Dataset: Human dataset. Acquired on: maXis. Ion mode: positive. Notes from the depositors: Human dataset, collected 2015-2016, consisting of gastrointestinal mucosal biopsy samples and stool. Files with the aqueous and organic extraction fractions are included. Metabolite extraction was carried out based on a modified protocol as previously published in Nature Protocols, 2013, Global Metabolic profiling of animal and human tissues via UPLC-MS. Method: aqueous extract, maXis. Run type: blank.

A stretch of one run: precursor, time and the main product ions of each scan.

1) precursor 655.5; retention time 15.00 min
> 102.1 381
> 117.1 397
> 133.1 430
> 151.1 358
> 155.6 353
> 160.1 404
> 199.2 430
> 373.2 353
> 417.2 356
> 489.3 389
> 653.5 753
> 653.8 420
> 655.5 10000
> 655.6 414

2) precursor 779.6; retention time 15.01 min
> 117.1 795
> 133.1 847
> 141.2 578
> 146.1 445
> 177.1 847
> 776.2 1665
> 776.5 2793
> 776.6 442
> 776.6 526
> 776.9 1383
> 777.2 1162
> 777.6 1266
> 779.6 10000
> 779.9 682

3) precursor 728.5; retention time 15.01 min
> 117.1 1210
> 133.1 1218
> 175.1 589
> 177.1 831
> 199.2 504
> 387.2 548
> 622.4 670
> 685.4 2781
> 685.5 537
> 686.5 2347
> 687.5 592
> 726.5 1288
> 728.2 1927
> 728.5 10000

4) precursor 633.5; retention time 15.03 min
> 133.1 363
> 175.2 379
> 177.1 570
> 188.1 414
> 199.1 307
> 243.2 309
> 431.3 370
> 621.5 346
> 629.8 361
> 630.5 468
> 631.5 840
> 633.5 10000
> 633.6 352
> 633.8 797

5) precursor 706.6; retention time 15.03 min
> 124.1 415
> 177.1 581
> 191.2 482
> 199.2 420
> 221.2 479
> 495.3 918
> 551.4 822
> 607.5 533
> 663.5 1201
> 664.5 451
> 703.6 3210
> 703.9 453
> 704.6 2617
> 706.6 10000

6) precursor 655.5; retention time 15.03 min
> 133.1 861
> 141.2 791
> 144.1 398
> 177.1 585
> 233.2 426
> 329.3 460
> 634.8 493
> 652.9 479
> 653.5 641
> 653.5 1039
> 653.8 716
> 655.2 889
> 655.5 10000
> 655.6 786

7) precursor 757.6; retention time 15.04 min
> 141.2 373
> 176.2 271
> 177.1 282
> 199.1 271
> 257.2 310
> 264.2 308
> 286.2 310
> 311.6 280
> 371.3 294
> 713.2 329
> 754.3 278
> 755.6 880
> 757.6 10000
> 757.7 285

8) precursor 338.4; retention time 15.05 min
> 97.1 3005
> 107.1 5371
> 109.1 3416
> 114.1 5269
> 121.1 4778
> 128.1 4500
> 135.1 10000
> 142.1 3203
> 149.1 7686
> 191.2 3481
> 209.2 3384
> 303.3 5566
> 321.3 4368
> 338.4 4351

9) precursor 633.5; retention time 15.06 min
> 102.1 272
> 117.1 319
> 133.1 600
> 166.1 228
> 177.1 272
> 219.2 238
> 315.8 262
> 317.2 240
> 389.3 271
> 630.1 584
> 631.5 876
> 631.7 385
> 633.5 10000
> 633.8 338

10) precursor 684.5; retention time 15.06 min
> 133.1 422
> 151.1 304
> 177.1 318
> 199.2 497
> 215.2 332
> 639.1 296
> 679.5 397
> 681.6 318
> 682.2 853
> 682.5 871
> 682.8 649
> 684.2 1638
> 684.5 10000
> 684.8 478

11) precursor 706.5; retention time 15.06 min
> 133.1 560
> 175.1 573
> 317.2 533
> 495.3 642
> 551.4 907
> 607.4 647
> 702.8 989
> 703.2 956
> 703.5 1282
> 703.6 1376
> 703.8 897
> 704.6 927
> 706.5 10000
> 706.8 689

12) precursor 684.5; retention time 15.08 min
> 117.1 257
> 133.1 338
> 144.1 233
> 185.1 345
> 205.1 290
> 639.7 295
> 650.4 235
> 682.1 404
> 682.5 564
> 682.8 468
> 684.1 358
> 684.5 10000
> 684.6 291
> 684.8 331

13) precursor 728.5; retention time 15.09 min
> 117.1 556
> 133.1 469
> 177.1 527
> 199.2 541
> 243.2 494
> 264.2 679
> 272.2 592
> 431.3 578
> 662.4 498
> 685.4 2452
> 686.4 658
> 726.5 570
> 726.8 1017
> 728.5 10000

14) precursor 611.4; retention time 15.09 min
> 133.1 375
> 147.1 320
> 175.1 393
> 199.1 315
> 207.0 288
> 251.0 343
> 259.2 280
> 263.2 417
> 445.3 283
> 590.7 561
> 609.4 1038
> 609.7 1156
> 611.4 10000
> 611.5 692

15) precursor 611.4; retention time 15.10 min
> 103.1 288
> 117.1 408
> 133.1 685
> 147.1 471
> 177.1 528
> 191.1 585
> 283.2 322
> 591.0 333
> 609.3 1165
> 609.4 413
> 609.7 902
> 611.0 293
> 611.4 10000
> 611.4 562

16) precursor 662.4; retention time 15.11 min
> 102.1 385
> 133.1 577
> 177.1 369
> 249.1 309
> 495.2 673
> 551.3 417
> 639.3 623
> 639.7 558
> 658.7 339
> 659.3 453
> 659.4 501
> 660.4 671
> 662.4 10000
> 662.7 398

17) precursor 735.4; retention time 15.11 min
> 133.1 396
> 139.0 323
> 166.1 309
> 166.6 321
> 175.1 328
> 199.2 468
> 505.3 321
> 732.1 1075
> 732.4 1194
> 732.7 555
> 733.1 339
> 733.4 393
> 735.4 10000
> 735.5 307

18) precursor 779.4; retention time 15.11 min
> 117.1 351
> 131.1 364
> 133.1 538
> 175.1 403
> 215.2 431
> 250.2 472
> 294.2 439
> 317.2 511
> 337.2 398
> 563.3 348
> 732.1 348
> 777.5 795
> 779.4 10000
> 779.8 497

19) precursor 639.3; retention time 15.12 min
> 117.1 1382
> 133.1 1078
> 177.1 908
> 185.1 1172
> 213.1 958
> 294.2 1018
> 331.2 826
> 403.2 826
> 620.0 897
> 637.5 809
> 639.0 1002
> 639.3 10000
> 639.5 1398
> 639.7 8672

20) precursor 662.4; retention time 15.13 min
> 133.1 443
> 177.1 503
> 411.3 303
> 439.2 399
> 495.2 670
> 551.3 493
> 639.4 560
> 658.7 303
> 659.0 464
> 659.5 405
> 659.7 452
> 660.5 611
> 662.4 10000
> 662.7 343

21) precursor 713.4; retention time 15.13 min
> 133.1 394
> 141.2 253
> 175.1 343
> 191.1 294
> 213.1 255
> 228.1 363
> 365.1 255
> 445.2 263
> 475.2 277
> 688.1 343
> 688.7 306
> 711.4 453
> 713.4 10000
> 713.5 646

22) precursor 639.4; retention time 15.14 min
> 117.1 892
> 133.1 870
> 141.2 1138
> 283.2 978
> 331.2 750
> 373.2 1390
> 477.2 721
> 621.4 892
> 637.5 1470
> 639.0 1018
> 639.4 10000
> 639.4 870
> 639.5 1104
> 639.7 7432

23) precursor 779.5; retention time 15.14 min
> 133.1 675
> 141.2 1094
> 177.1 563
> 265.2 613
> 272.2 626
> 280.2 588
> 713.4 721
> 713.9 605
> 714.4 692
> 722.1 663
> 737.4 729
> 776.5 597
> 777.5 1251
> 779.5 10000

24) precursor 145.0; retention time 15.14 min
> 47.3 576
> 51.1 576
> 103.8 610
> 103.9 8892
> 105.0 1212
> 105.9 3042
> 122.0 10000
> 123.0 779
> 124.0 8188
> 129.0 602
> 132.0 8643
> 133.0 1262
> 133.9 2795
> 134.0 687

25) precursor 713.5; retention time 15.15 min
> 117.1 402
> 141.2 411
> 171.2 375
> 177.1 515
> 250.2 319
> 294.7 319
> 389.2 359
> 688.1 421
> 688.4 400
> 711.4 323
> 711.5 321
> 713.1 590
> 713.5 10000
> 713.5 423

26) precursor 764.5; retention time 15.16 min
> 103.1 327
> 141.2 433
> 169.1 321
> 199.1 634
> 215.2 336
> 229.2 770
> 707.4 445
> 717.4 348
> 722.1 531
> 761.5 410
> 761.5 796
> 762.5 413
> 764.5 10000
> 764.6 442

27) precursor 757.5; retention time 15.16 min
> 133.1 408
> 141.2 864
> 177.1 430
> 199.2 555
> 228.2 549
> 347.2 340
> 360.7 357
> 387.2 414
> 521.3 410
> 736.8 496
> 737.5 425
> 755.5 572
> 757.1 408
> 757.5 10000

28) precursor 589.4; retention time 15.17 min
> 117.1 493
> 147.1 428
> 161.6 519
> 177.1 848
> 182.1 571
> 188.4 406
> 205.1 432
> 213.2 411
> 247.0 471
> 475.2 411
> 586.0 567
> 587.4 831
> 589.3 454
> 589.4 10000

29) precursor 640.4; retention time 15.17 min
> 117.1 657
> 133.1 861
> 165.1 418
> 177.1 724
> 257.2 555
> 283.3 503
> 317.2 520
> 331.2 784
> 380.7 425
> 638.4 517
> 638.7 436
> 640.1 1846
> 640.4 10000
> 640.7 640

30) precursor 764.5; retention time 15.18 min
> 115.1 431
> 133.1 667
> 141.1 503
> 161.1 728
> 177.1 493
> 215.2 503
> 229.2 487
> 315.2 405
> 651.4 464
> 717.4 506
> 761.5 1235
> 762.5 732
> 764.5 10000
> 764.8 428

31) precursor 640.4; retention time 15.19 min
> 117.1 477
> 133.1 620
> 141.2 466
> 155.1 368
> 177.1 463
> 199.1 446
> 311.3 391
> 621.4 397
> 622.4 363
> 638.4 671
> 638.7 423
> 640.0 520
> 640.4 10000
> 640.7 363

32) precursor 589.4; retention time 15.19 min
> 133.1 486
> 139.0 366
> 182.4 408
> 257.1 356
> 272.2 359
> 276.8 419
> 328.2 387
> 331.2 634
> 357.2 334
> 501.3 415
> 559.3 464
> 587.4 986
> 587.5 429
> 589.4 10000

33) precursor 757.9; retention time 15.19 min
> 117.1 662
> 141.1 619
> 177.1 744
> 199.1 640
> 210.1 635
> 301.2 651
> 691.4 629
> 691.9 679
> 692.4 690
> 737.1 859
> 737.4 739
> 755.8 1320
> 756.1 1795
> 757.9 10000

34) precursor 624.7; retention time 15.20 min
> 393.9 273
> 413.9 292
> 415.9 305
> 455.9 246
> 476.0 369
> 477.9 416
> 540.0 1481
> 541.0 302
> 558.0 479
> 622.0 10000
> 623.0 2147
> 624.7 302
> 625.0 526

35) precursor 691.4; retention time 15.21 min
> 133.1 970
> 166.1 468
> 177.1 927
> 191.1 592
> 279.2 548
> 331.2 588
> 644.1 512
> 668.1 592
> 688.1 1064
> 688.4 1064
> 688.7 505
> 689.1 683
> 689.5 803
> 691.4 10000

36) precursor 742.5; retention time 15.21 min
> 117.1 457
> 133.1 667
> 141.2 609
> 161.1 503
> 189.1 386
> 199.2 476
> 271.1 414
> 287.2 437
> 316.7 484
> 345.2 398
> 384.2 378
> 509.8 374
> 742.1 484
> 742.5 10000

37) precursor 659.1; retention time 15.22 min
> 166.1 1008
> 175.1 1008
> 177.1 1077
> 199.1 1085
> 199.2 978
> 221.8 1199
> 345.2 1169
> 389.2 970
> 621.4 1871
> 634.7 1039
> 656.4 1848
> 658.7 8115
> 659.1 10000
> 659.4 6738

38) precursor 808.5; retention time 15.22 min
> 117.1 707
> 141.2 1168
> 177.1 757
> 191.1 636
> 199.1 883
> 213.1 598
> 250.2 910
> 257.2 680
> 309.2 773
> 317.2 614
> 453.3 757
> 805.5 631
> 805.6 1755
> 808.5 10000

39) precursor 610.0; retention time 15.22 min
> 103.1 1654
> 117.1 3359
> 133.1 1979
> 177.1 2266
> 182.0 1705
> 199.1 1562
> 221.1 1549
> 242.2 1719
> 283.2 2305
> 331.2 2084
> 526.8 1615
> 536.3 1537
> 610.0 10000
> 610.4 9351

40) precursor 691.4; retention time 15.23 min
> 133.1 484
> 144.1 323
> 161.1 301
> 173.1 303
> 177.1 414
> 184.0 321
> 243.2 374
> 455.3 334
> 622.0 311
> 688.4 790
> 688.8 489
> 689.5 326
> 691.4 10000
> 691.5 388

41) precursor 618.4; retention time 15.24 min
> 289.9 1437
> 331.9 1823
> 351.9 1508
> 354.9 970
> 393.9 2150
> 414.0 1431
> 415.9 1426
> 456.0 2898
> 458.0 1407
> 476.0 2021
> 478.0 3398
> 540.0 10000
> 558.0 3914
> 618.4 9048

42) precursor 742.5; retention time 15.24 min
> 117.1 776
> 131.1 588
> 133.1 1079
> 165.1 592
> 166.1 650
> 177.1 588
> 235.2 626
> 243.2 959
> 329.2 621
> 685.4 602
> 740.5 1113
> 740.8 886
> 742.1 1161
> 742.5 10000

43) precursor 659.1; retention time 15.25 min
> 103.1 1816
> 117.1 1316
> 124.1 1214
> 133.1 1592
> 141.2 1276
> 177.1 2092
> 199.1 1521
> 227.1 1622
> 463.5 1266
> 551.3 1266
> 640.1 1245
> 658.7 6162
> 659.1 10000
> 659.4 6562

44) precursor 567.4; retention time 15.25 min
> 144.6 683
> 177.1 1284
> 192.4 692
> 203.1 642
> 204.1 1086
> 212.1 667
> 427.3 889
> 451.3 650
> 503.1 716
> 560.7 749
> 563.3 692
> 565.3 1029
> 567.4 10000
> 567.5 1449

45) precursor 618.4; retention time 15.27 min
> 269.9 1443
> 331.9 1322
> 349.9 1350
> 351.9 1011
> 393.9 4016
> 413.9 1736
> 415.9 1776
> 455.9 2046
> 457.9 1097
> 475.9 3167
> 477.9 4390
> 540.0 10000
> 558.0 2717
> 618.4 8350

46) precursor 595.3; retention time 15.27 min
> 117.1 2020
> 160.0 1796
> 177.1 2266
> 191.0 2041
> 219.0 1796
> 219.1 1898
> 227.1 2062
> 230.1 1816
> 255.1 2469
> 380.2 1796
> 395.3 2062
> 595.3 10000
> 595.4 5020
> 595.7 4634

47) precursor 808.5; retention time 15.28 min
> 117.1 1064
> 133.1 1039
> 141.1 1139
> 144.1 1031
> 175.1 1281
> 177.1 790
> 243.2 906
> 301.2 1056
> 345.2 831
> 417.2 1064
> 570.0 831
> 723.8 856
> 805.5 939
> 808.5 10000

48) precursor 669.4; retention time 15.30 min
> 115.1 648
> 117.1 1072
> 124.1 623
> 141.2 898
> 177.1 1078
> 199.1 699
> 199.2 674
> 236.1 623
> 287.2 642
> 311.3 1322
> 317.2 969
> 622.0 7280
> 623.0 1110
> 669.4 10000

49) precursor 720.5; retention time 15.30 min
> 102.1 1188
> 133.1 1353
> 144.1 1218
> 158.1 1700
> 199.1 1295
> 199.2 1875
> 202.0 1024
> 221.1 1034
> 233.0 1014
> 243.2 1421
> 362.2 1082
> 717.4 1411
> 718.5 1208
> 720.5 10000

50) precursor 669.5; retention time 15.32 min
> 103.1 825
> 133.1 767
> 141.2 876
> 177.1 1262
> 257.2 737
> 419.2 861
> 518.3 767
> 540.0 949
> 622.0 7510
> 623.0 2087
> 664.6 905
> 667.4 781
> 669.1 1548
> 669.5 10000

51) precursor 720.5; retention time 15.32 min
> 117.1 986
> 133.1 1456
> 141.2 701
> 157.2 1002
> 177.1 647
> 199.1 909
> 199.2 663
> 201.1 1002
> 214.2 655
> 221.1 655
> 331.2 870
> 621.4 1117
> 720.5 10000
> 720.6 717

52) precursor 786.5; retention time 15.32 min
> 102.1 1005
> 124.1 923
> 133.1 914
> 141.2 989
> 177.1 1285
> 233.2 815
> 243.2 1046
> 265.2 1153
> 272.2 1376
> 317.2 873
> 401.2 1046
> 679.5 848
> 784.5 1145
> 786.5 10000

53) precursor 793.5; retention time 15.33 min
> 103.1 1147
> 133.1 1986
> 141.2 1537
> 158.1 1158
> 177.1 1170
> 199.2 1371
> 343.2 1064
> 367.1 1099
> 428.7 1501
> 453.3 1229
> 790.5 1655
> 790.8 1477
> 790.9 1040
> 793.5 10000

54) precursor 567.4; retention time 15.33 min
> 102.1 1234
> 133.1 2020
> 144.1 3000
> 160.4 1353
> 160.5 1293
> 173.6 1338
> 177.1 1531
> 219.1 1189
> 251.1 1367
> 417.2 1411
> 446.8 1293
> 565.5 1204
> 567.4 10000
> 567.5 3196

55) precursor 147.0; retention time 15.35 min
> 75.5 814
> 97.1 651
> 104.0 7729
> 105.0 749
> 106.0 5518
> 111.5 706
> 122.0 10000
> 124.0 3408
> 131.0 1661
> 132.0 6104
> 133.0 988
> 134.0 4788
> 135.0 739
> 142.0 641

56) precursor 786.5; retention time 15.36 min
> 141.2 2705
> 144.1 1331
> 166.1 1259
> 177.1 2891
> 213.1 1531
> 233.2 1388
> 257.2 1531
> 301.2 1173
> 417.2 1946
> 473.7 1159
> 622.4 1445
> 720.5 1331
> 784.5 1288
> 786.5 10000

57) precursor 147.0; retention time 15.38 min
> 57.7 1004
> 101.0 923
> 104.0 5757
> 106.0 8154
> 113.0 1111
> 120.5 964
> 122.0 8677
> 123.0 1245
> 124.0 10000
> 132.0 6602
> 132.5 991
> 133.0 1741
> 134.0 5972
> 134.0 1512

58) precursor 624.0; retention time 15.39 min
> 394.0 424
> 414.0 254
> 416.0 206
> 456.0 359
> 476.0 388
> 478.0 563
> 540.0 1360
> 541.0 228
> 558.0 556
> 622.0 10000
> 624.0 262

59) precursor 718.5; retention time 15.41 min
> 117.1 9199
> 147.1 10000
> 171.2 8394
> 177.1 9854
> 199.1 5547
> 221.5 5547
> 228.2 8101
> 233.2 8174
> 301.2 5620
> 331.2 7954
> 375.2 9199
> 415.2 5840
> 561.4 5620
> 715.6 6133

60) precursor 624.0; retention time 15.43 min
> 394.0 461
> 414.0 206
> 416.0 249
> 456.0 337
> 476.0 329
> 478.0 680
> 540.0 1262
> 558.0 413
> 622.0 10000
> 624.0 251

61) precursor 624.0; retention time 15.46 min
> 394.0 376
> 416.0 202
> 456.0 279
> 476.0 249
> 478.0 474
> 540.0 1420
> 558.0 356
> 622.0 10000
> 624.0 294

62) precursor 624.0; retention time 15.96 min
> 394.0 314
> 456.0 206
> 476.0 312
> 478.0 508
> 540.0 1251
> 558.0 498
> 622.0 10000
> 624.0 229

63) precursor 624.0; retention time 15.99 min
> 394.0 279
> 456.0 275
> 476.0 328
> 478.0 473
> 540.0 1174
> 558.0 406
> 622.0 10000
> 624.0 267

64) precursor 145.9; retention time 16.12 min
> 70.2 994
> 81.0 1042
> 102.0 1108
> 104.0 4854
> 106.0 3354
> 107.1 1189
> 111.0 1026
> 121.6 1124
> 122.0 10000
> 124.0 5454
> 127.0 1042
> 132.0 5083
> 132.9 1124
> 134.0 4724

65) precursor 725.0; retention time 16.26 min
> 158.9 1232
> 503.6 1532
> 503.8 1321
> 546.9 1215
> 557.3 1232
> 582.0 1373
> 602.0 1390
> 622.0 2130
> 683.9 2747
> 696.3 1919
> 702.0 10000
> 704.0 2448
> 705.0 1478
> 712.0 2236

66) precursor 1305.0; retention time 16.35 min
> 517.8 1040
> 622.0 1968
> 656.2 1216
> 683.9 1873
> 702.0 10000
> 703.0 3953
> 704.0 7441
> 706.0 1184
> 712.0 3840
> 716.0 1200
> 982.5 1072
> 1064.1 1136
> 1136.9 1456
> 1305.0 1569

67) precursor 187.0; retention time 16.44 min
> 46.1 956
> 98.0 3450
> 100.9 10000
> 102.9 1014
> 104.0 898
> 114.0 1971
> 117.9 1348
> 118.9 3696
> 126.0 898
> 128.9 3000
> 135.9 1145
> 145.9 2174
> 150.5 928
> 161.9 898

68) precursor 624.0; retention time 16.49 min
> 332.0 240
> 394.0 373
> 414.0 247
> 416.0 222
> 456.0 272
> 476.0 316
> 478.0 573
> 540.0 1210
> 558.0 467
> 622.0 10000
> 624.0 226

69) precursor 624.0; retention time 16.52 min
> 394.0 302
> 456.0 261
> 476.0 338
> 478.0 523
> 540.0 1201
> 558.0 420
> 622.0 10000
> 624.0 201

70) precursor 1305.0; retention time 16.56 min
> 278.6 553
> 474.0 579
> 507.5 553
> 622.0 1105
> 684.0 1753
> 685.9 1019
> 702.0 10000
> 703.0 2168
> 704.0 5166
> 705.0 1036
> 712.0 3281
> 714.0 1088
> 786.7 648
> 1305.0 630

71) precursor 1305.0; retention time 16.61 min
> 545.9 535
> 582.0 565
> 622.0 887
> 651.2 506
> 683.9 2983
> 685.9 1195
> 702.0 10000
> 703.0 931
> 704.0 3225
> 705.0 748
> 712.0 1649
> 713.9 1759
> 837.2 587
> 1305.0 1847

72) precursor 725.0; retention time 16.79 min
> 442.8 1085
> 459.7 970
> 582.0 2054
> 602.0 2200
> 622.0 1201
> 648.1 955
> 651.6 1346
> 656.6 984
> 683.9 1852
> 702.0 10000
> 703.0 2546
> 704.0 5122
> 712.0 2113
> 713.9 1520

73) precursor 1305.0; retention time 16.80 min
> 318.7 396
> 622.0 538
> 682.0 396
> 683.8 434
> 683.9 1110
> 685.9 1247
> 702.0 10000
> 702.1 571
> 703.0 2351
> 704.0 6045
> 712.0 1329
> 713.9 533
> 962.4 450
> 1305.0 868

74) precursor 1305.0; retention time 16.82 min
> 602.0 505
> 681.9 523
> 684.0 1407
> 684.3 529
> 684.9 662
> 686.0 908
> 687.0 517
> 702.0 10000
> 703.0 788
> 704.0 4497
> 705.0 1035
> 712.0 2959
> 714.0 1377
> 1305.0 1582

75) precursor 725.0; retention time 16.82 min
> 391.0 1342
> 394.0 1342
> 452.9 1306
> 517.2 1360
> 602.0 1699
> 635.5 1323
> 665.9 1449
> 682.0 1484
> 683.9 2415
> 702.0 10000
> 703.0 2201
> 704.0 4365
> 712.0 1986
> 713.9 2325

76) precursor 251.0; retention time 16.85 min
> 114.0 3132
> 115.0 2703
> 116.0 10000
> 124.1 1163
> 134.0 2927
> 135.0 1295
> 165.9 1182
> 167.9 2251
> 177.9 1182
> 185.0 1201
> 190.0 1163
> 190.9 1838
> 203.0 1276
> 230.9 1370

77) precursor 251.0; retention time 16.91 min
> 84.4 1063
> 114.0 1031
> 115.0 1270
> 116.0 10000
> 117.0 1047
> 118.0 1635
> 120.9 1492
> 134.0 4539
> 135.0 2126
> 143.0 1143
> 168.0 1047
> 170.5 1143
> 195.1 1047
> 248.0 1079

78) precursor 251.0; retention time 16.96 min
> 104.1 831
> 115.0 1322
> 116.0 10000
> 117.0 781
> 134.0 1990
> 135.0 945
> 139.0 894
> 149.9 781
> 168.9 718
> 175.1 706
> 185.9 706
> 192.9 743
> 198.9 731
> 204.9 718

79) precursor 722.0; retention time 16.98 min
> 208.4 1024
> 218.9 1187
> 249.0 1317
> 320.0 1073
> 464.2 1008
> 476.7 1024
> 505.4 1138
> 557.7 959
> 582.0 1284
> 602.0 1659
> 638.0 1024
> 684.0 1919
> 702.0 10000
> 711.9 2163

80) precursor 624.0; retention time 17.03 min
> 394.0 234
> 414.0 209
> 456.0 224
> 476.0 213
> 478.0 528
> 540.0 1133
> 558.0 409
> 622.0 10000

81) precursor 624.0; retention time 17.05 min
> 394.0 321
> 414.0 208
> 416.0 229
> 456.0 247
> 476.0 320
> 478.0 471
> 540.0 1154
> 558.0 372
> 622.0 10000
> 624.0 225

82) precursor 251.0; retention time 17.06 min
> 98.0 801
> 110.1 827
> 115.9 1102
> 116.0 10000
> 117.1 814
> 127.0 1155
> 134.0 3083
> 134.9 853
> 163.1 814
> 165.1 919
> 203.9 1089
> 209.9 958
> 218.9 814
> 221.0 827

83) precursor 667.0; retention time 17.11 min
> 311.9 263
> 313.0 274
> 389.9 270
> 476.0 605
> 478.0 278
> 540.0 1626
> 540.1 327
> 541.0 320
> 602.0 350
> 622.0 10000
> 622.1 834
> 623.0 1771
> 623.1 270
> 624.1 366

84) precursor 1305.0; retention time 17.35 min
> 601.9 758
> 682.9 758
> 683.9 2825
> 685.9 1161
> 687.0 746
> 702.0 10000
> 703.0 3875
> 704.0 6357
> 705.0 1272
> 712.0 1602
> 713.0 856
> 713.9 1406
> 896.7 941
> 1305.0 1296

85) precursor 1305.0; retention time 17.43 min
> 308.9 885
> 621.5 1011
> 683.9 2554
> 686.0 1782
> 702.0 10000
> 702.1 910
> 703.0 1378
> 704.0 7622
> 705.0 1226
> 706.0 885
> 710.9 1100
> 712.0 2098
> 714.0 1302
> 1305.0 2289

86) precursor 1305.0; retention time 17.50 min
> 152.1 540
> 191.0 533
> 365.4 510
> 622.0 564
> 683.9 1969
> 702.0 10000
> 703.0 1552
> 704.0 4866
> 705.0 502
> 712.0 1421
> 713.0 656
> 714.0 1058
> 897.8 494
> 1305.0 1653

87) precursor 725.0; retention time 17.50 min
> 136.1 1697
> 163.0 1177
> 171.1 1245
> 251.5 1199
> 319.1 1222
> 347.8 1177
> 429.1 1335
> 568.4 1335
> 683.9 1471
> 702.0 10000
> 703.0 1335
> 704.0 2986
> 705.0 1357
> 711.9 2375

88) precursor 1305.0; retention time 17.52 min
> 133.1 633
> 602.0 985
> 622.0 834
> 683.9 1719
> 685.9 724
> 702.0 10000
> 702.1 633
> 703.0 1427
> 704.0 2964
> 705.0 925
> 712.0 1949
> 714.0 844
> 1085.2 653
> 1305.0 1075

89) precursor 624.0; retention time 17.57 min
> 394.0 262
> 414.0 240
> 456.0 238
> 476.0 296
> 478.0 542
> 540.0 1245
> 541.0 200
> 558.0 376
> 622.0 10000
> 624.0 207

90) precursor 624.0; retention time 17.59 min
> 332.0 233
> 394.0 373
> 414.0 230
> 416.0 272
> 456.0 326
> 476.0 344
> 478.0 548
> 540.0 1379
> 558.0 481
> 622.0 10000
> 624.0 229

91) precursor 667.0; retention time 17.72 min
> 182.1 670
> 240.9 541
> 311.3 507
> 332.9 541
> 399.4 567
> 527.1 541
> 540.0 1108
> 541.0 567
> 558.0 687
> 603.1 679
> 621.4 524
> 622.0 10000
> 623.0 1237
> 665.3 541
